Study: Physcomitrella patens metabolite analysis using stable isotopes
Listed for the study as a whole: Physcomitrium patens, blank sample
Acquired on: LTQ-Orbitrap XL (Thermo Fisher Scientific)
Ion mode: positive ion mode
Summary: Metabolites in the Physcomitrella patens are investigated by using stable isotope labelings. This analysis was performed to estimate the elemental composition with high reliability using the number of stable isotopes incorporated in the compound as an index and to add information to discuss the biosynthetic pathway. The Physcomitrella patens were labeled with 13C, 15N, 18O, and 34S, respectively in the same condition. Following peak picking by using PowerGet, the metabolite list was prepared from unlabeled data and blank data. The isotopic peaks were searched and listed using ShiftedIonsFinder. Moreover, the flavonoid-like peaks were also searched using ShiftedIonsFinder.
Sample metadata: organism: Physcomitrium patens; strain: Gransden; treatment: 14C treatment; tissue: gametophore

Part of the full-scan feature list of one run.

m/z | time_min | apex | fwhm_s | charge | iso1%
287.212 | 21.53 | 4.5e5 | 9 | - | -
288.209 | 21.53 | 3.7e5 | 12 | - | -
287.252 | 21.53 | 3.2e5 | 7 | - | -
287.198 | 21.53 | 2.6e5 | 16 | - | -
289.213 | 21.53 | 2.1e5 | 11 | - | -
288.201 | 21.53 | 2.0e5 | 10 | - | -
622.259 | 21.56 | 3.7e5 | 7 | - | -
288.253 | 21.56 | 2.6e5 | 9 | - | -
635.271 | 21.56 | 1.9e5 | 9 | - | -
621.256 | 21.58 | 5.6e5 | 9 | - | -
469.165 | 21.58 | 5.2e5 | 7 | - | -
470.168 | 21.58 | 4.2e5 | 7 | - | -
468.161 | 21.58 | 4.0e5 | 7 | - | -
432.178 | 21.58 | 4.0e5 | 6 | 2 | 54
431.676 | 21.58 | 3.2e5 | 7 | - | -
471.171 | 21.58 | 2.7e5 | 7 | - | -
472.175 | 21.58 | 1.7e5 | 7 | - | -
491.232 | 21.61 | 9.0e5 | 7 | - | -
490.229 | 21.61 | 6.9e5 | 9 | - | -
494.242 | 21.61 | 3.1e5 | 7 | 1 | 50
352.160 | 21.61 | 1.5e5 | 9 | - | -
492.235 | 21.63 | 7.9e5 | 7 | - | -
493.239 | 21.63 | 5.6e5 | 7 | - | -
456.195 | 21.63 | 5.1e5 | 9 | - | -
191.134 | 21.63 | 4.7e5 | 7 | - | -
455.191 | 21.63 | 4.3e5 | 9 | - | -
458.201 | 21.63 | 2.9e5 | 9 | - | -
833.327 | 21.63 | 2.4e5 | 6 | - | -
835.334 | 21.63 | 2.4e5 | 7 | 1 | 73
207.138 | 21.63 | 2.2e5 | 7 | - | -
834.330 | 21.63 | 2.1e5 | 7 | - | -
192.137 | 21.63 | 2.1e5 | 7 | - | -
459.205 | 21.63 | 1.7e5 | 7 | - | -
190.131 | 21.65 | 8.2e5 | 7 | - | -
457.198 | 21.65 | 4.4e5 | 7 | - | -
532.226 | 21.65 | 2.4e5 | 7 | - | -
533.229 | 21.65 | 1.8e5 | 7 | - | -
288.248 | 21.65 | 1.6e5 | 7 | - | -
534.232 | 21.65 | 1.6e5 | 7 | - | -
531.223 | 21.65 | 1.5e5 | 7 | - | -
362.207 | 21.70 | 9.8e5 | 8 | - | -
363.211 | 21.70 | 7.0e5 | 8 | - | -
289.071 | 21.70 | 4.6e5 | 12 | - | -
364.214 | 21.70 | 3.5e5 | 8 | - | -
249.061 | 21.70 | 3.0e5 | 15 | - | -
250.064 | 21.70 | 2.3e5 | 14 | - | -
516.128 | 21.70 | 2.3e5 | 11 | - | -
365.218 | 21.70 | 1.9e5 | 9 | - | -
290.237 | 21.70 | 1.6e5 | 12 | - | -
462.096 | 21.73 | 1.0e6 | 12 | - | -
575.152 | 21.73 | 9.6e5 | 12 | - | -
463.099 | 21.73 | 8.7e5 | 12 | - | -
702.224 | 21.73 | 8.7e5 | 15 | - | -
1029.300 | 21.73 | 8.5e5 | 12 | 1 | 90
936.261 | 21.73 | 7.7e5 | 9 | 1 | 64
685.198 | 21.73 | 7.5e5 | 12 | - | -
573.145 | 21.73 | 7.3e5 | 12 | - | -
483.117 | 21.73 | 7.3e5 | 11 | 1 | 45
935.258 | 21.73 | 7.2e5 | 11 | - | -
461.093 | 21.73 | 6.4e5 | 12 | - | -
576.155 | 21.73 | 6.2e5 | 12 | - | -
934.255 | 21.73 | 5.7e5 | 12 | - | -
539.144 | 21.73 | 5.3e5 | 11 | - | -
464.103 | 21.73 | 5.1e5 | 11 | - | -
388.160 | 21.73 | 4.6e5 | 12 | - | -
444.085 | 21.73 | 4.5e5 | 11 | - | -
540.147 | 21.73 | 4.4e5 | 11 | 1 | 52
747.174 | 21.73 | 4.3e5 | 11 | - | -
235.079 | 21.73 | 4.2e5 | 9 | - | -
254.093 | 21.73 | 3.9e5 | 11 | 1 | 28
577.159 | 21.73 | 3.8e5 | 12 | 1 | 38
748.177 | 21.73 | 3.7e5 | 11 | - | -
290.074 | 21.73 | 3.5e5 | 14 | - | -
746.171 | 21.73 | 3.4e5 | 11 | - | -
1372.400 | 21.73 | 3.3e5 | 9 | 1 | 98
445.089 | 21.73 | 3.3e5 | 12 | - | -
538.141 | 21.73 | 3.1e5 | 11 | - | -
749.181 | 21.73 | 3.0e5 | 11 | 1 | 51
465.106 | 21.73 | 3.0e5 | 11 | - | -
327.099 | 21.73 | 2.9e5 | 14 | - | -
842.219 | 21.73 | 2.9e5 | 11 | 1 | 79
557.141 | 21.73 | 2.9e5 | 12 | 1 | 53
443.082 | 21.73 | 2.8e5 | 12 | - | -
841.216 | 21.73 | 2.8e5 | 11 | - | -
556.138 | 21.73 | 2.7e5 | 12 | - | -
232.053 | 21.73 | 2.7e5 | 14 | - | -
307.081 | 21.73 | 2.6e5 | 14 | - | -
1027.293 | 21.73 | 2.6e5 | 12 | - | -
840.213 | 21.73 | 2.5e5 | 9 | - | -
1371.396 | 21.73 | 2.4e5 | 9 | - | -
933.251 | 21.73 | 2.3e5 | 12 | - | -
213.039 | 21.73 | 2.2e5 | 12 | - | -
446.092 | 21.73 | 2.1e5 | 11 | - | -
517.131 | 21.73 | 2.1e5 | 11 | - | -
730.167 | 21.73 | 2.0e5 | 11 | 1 | 65
729.163 | 21.73 | 2.0e5 | 11 | - | -
728.160 | 21.73 | 2.0e5 | 9 | - | -
214.043 | 21.73 | 2.0e5 | 11 | - | -
358.085 | 21.73 | 1.9e5 | 11 | - | -
290.087 | 21.73 | 1.9e5 | 12 | - | -
390.167 | 21.73 | 1.8e5 | 12 | 1 | 39
515.125 | 21.73 | 1.8e5 | 11 | - | -
291.077 | 21.73 | 1.7e5 | 12 | 1 | 32
555.135 | 21.73 | 1.6e5 | 12 | - | -
466.110 | 21.73 | 1.6e5 | 11 | 1 | 40
325.092 | 21.76 | 8.0e5 | 12 | - | -
326.095 | 21.76 | 6.8e5 | 14 | - | -
1028.297 | 21.76 | 6.7e5 | 12 | - | -
738.280 | 21.76 | 4.9e5 | 12 | 1 | 61
389.164 | 21.76 | 4.0e5 | 12 | - | -
231.050 | 21.76 | 3.5e5 | 14 | - | -
308.085 | 21.76 | 2.2e5 | 12 | - | -
543.280 | 21.76 | 1.8e5 | 9 | - | -
127.039 | 21.76 | 1.6e5 | 14 | - | -
745.167 | 21.76 | 1.6e5 | 9 | - | -
381.058 | 21.76 | 1.5e5 | 20 | - | -
357.082 | 21.76 | 1.4e5 | 11 | - | -
418.135 | 21.78 | 2.1e5 | 20 | - | -
378.184 | 21.78 | 1.8e5 | 11 | - | -
603.225 | 21.81 | 5.1e5 | 8 | 2 | 109
774.273 | 21.81 | 3.2e5 | 6 | 2 | 134
276.144 | 21.81 | 2.3e5 | 8 | - | -
945.822 | 21.81 | 2.2e5 | 8 | 2 | 114
419.138 | 21.81 | 2.1e5 | 20 | - | -
602.724 | 21.83 | 2.7e5 | 8 | - | -
863.348 | 21.83 | 2.1e5 | 9 | 1 | 77
351.229 | 21.86 | 6.0e5 | 8 | - | -
352.233 | 21.86 | 3.0e5 | 8 | - | -
550.199 | 21.86 | 2.9e5 | 12 | 2 | 74
289.148 | 21.86 | 2.6e5 | 14 | - | -
862.344 | 21.86 | 2.2e5 | 11 | - | -
288.144 | 21.88 | 4.3e5 | 14 | - | -
756.291 | 21.93 | 1.7e5 | 19 | - | -
386.647 | 21.93 | 1.5e5 | 14 | 2 | 65
170.118 | 21.96 | 4.3e5 | 9 | - | -
233.186 | 21.96 | 2.7e5 | 8 | - | -
378.649 | 21.98 | 6.8e5 | 19 | 2 | 72
161.117 | 22.03 | 6.0e5 | 13 | 1 | 8
667.261 | 22.03 | 3.9e5 | 13 | 1 | 49
647.206 | 22.03 | 1.5e5 | 6 | - | -
648.209 | 22.03 | 1.5e5 | 8 | - | -
577.266 | 22.06 | 3.9e5 | 17 | - | -
578.269 | 22.06 | 3.8e5 | 17 | - | -
580.276 | 22.06 | 3.2e5 | 16 | - | -
404.218 | 22.06 | 2.8e5 | 7 | - | -
582.283 | 22.06 | 1.6e5 | 17 | - | -
405.221 | 22.06 | 1.5e5 | 7 | 1 | 42
147.138 | 22.09 | 6.8e5 | 8 | - | -
410.174 | 22.09 | 6.7e5 | 14 | - | -
235.180 | 22.09 | 3.3e5 | 12 | - | -
649.251 | 22.09 | 2.6e5 | 9 | 1 | 66
409.170 | 22.12 | 7.5e5 | 14 | - | -
835.364 | 22.12 | 4.6e5 | 9 | - | -
836.367 | 22.12 | 4.4e5 | 9 | 1 | 73
143.107 | 22.12 | 3.4e5 | 15 | - | -
411.177 | 22.12 | 3.3e5 | 14 | - | -
834.361 | 22.12 | 2.1e5 | 9 | - | -
455.232 | 22.12 | 1.5e5 | 9 | - | -
412.181 | 22.12 | 1.5e5 | 14 | 1 | 27
1030.423 | 22.12 | 1.5e5 | 9 | 1 | 87
818.337 | 22.15 | 9.0e5 | 9 | - | -
819.340 | 22.15 | 8.9e5 | 9 | 1 | 66
374.153 | 22.15 | 8.4e5 | 9 | - | -
375.156 | 22.15 | 4.6e5 | 9 | 1 | 33
817.334 | 22.15 | 4.5e5 | 9 | - | -
1017.446 | 22.15 | 2.1e5 | 11 | 1 | 72
461.175 | 22.15 | 1.9e5 | 9 | - | -
1016.443 | 22.15 | 1.9e5 | 11 | - | -
462.178 | 22.15 | 1.7e5 | 11 | - | -
454.228 | 22.15 | 1.6e5 | 10 | - | -
365.226 | 22.18 | 9.8e5 | 9 | - | -
803.355 | 22.18 | 6.9e5 | 9 | - | -
744.291 | 22.18 | 6.4e5 | 11 | 1 | 71
822.388 | 22.18 | 5.6e5 | 9 | 1 | 76
821.384 | 22.18 | 5.4e5 | 9 | - | -
372.649 | 22.18 | 4.8e5 | 11 | 1 | 37
579.273 | 22.18 | 3.6e5 | 17 | - | -
820.381 | 22.18 | 3.0e5 | 9 | - | -
367.233 | 22.18 | 2.5e5 | 9 | - | -
581.279 | 22.18 | 2.4e5 | 17 | - | -
249.060 | 22.18 | 1.8e5 | 18 | - | -
302.269 | 22.18 | 1.7e5 | 14 | - | -
366.230 | 22.21 | 5.1e5 | 9 | - | -
654.276 | 22.21 | 3.6e5 | 14 | - | -
655.279 | 22.21 | 2.6e5 | 11 | 1 | 60
368.236 | 22.21 | 1.6e5 | 9 | - | -
129.127 | 22.24 | 4.1e5 | 20 | - | -
324.227 | 22.30 | 9.9e5 | 9 | - | -
325.231 | 22.30 | 5.4e5 | 9 | - | -
326.234 | 22.30 | 2.8e5 | 9 | - | -
470.223 | 22.35 | 2.4e5 | 20 | - | -
1184.563 | 22.38 | 9.9e5 | 7 | - | -
231.050 | 22.38 | 8.6e5 | 11 | - | -
361.177 | 22.38 | 8.0e5 | 11 | 1 | 36
232.053 | 22.38 | 7.1e5 | 12 | - | -
400.208 | 22.38 | 6.0e5 | 18 | - | -
233.057 | 22.38 | 3.8e5 | 11 | - | -
1202.593 | 22.38 | 3.6e5 | 11 | 1 | 94
1183.560 | 22.38 | 3.4e5 | 9 | - | -
342.163 | 22.38 | 3.2e5 | 11 | - | -
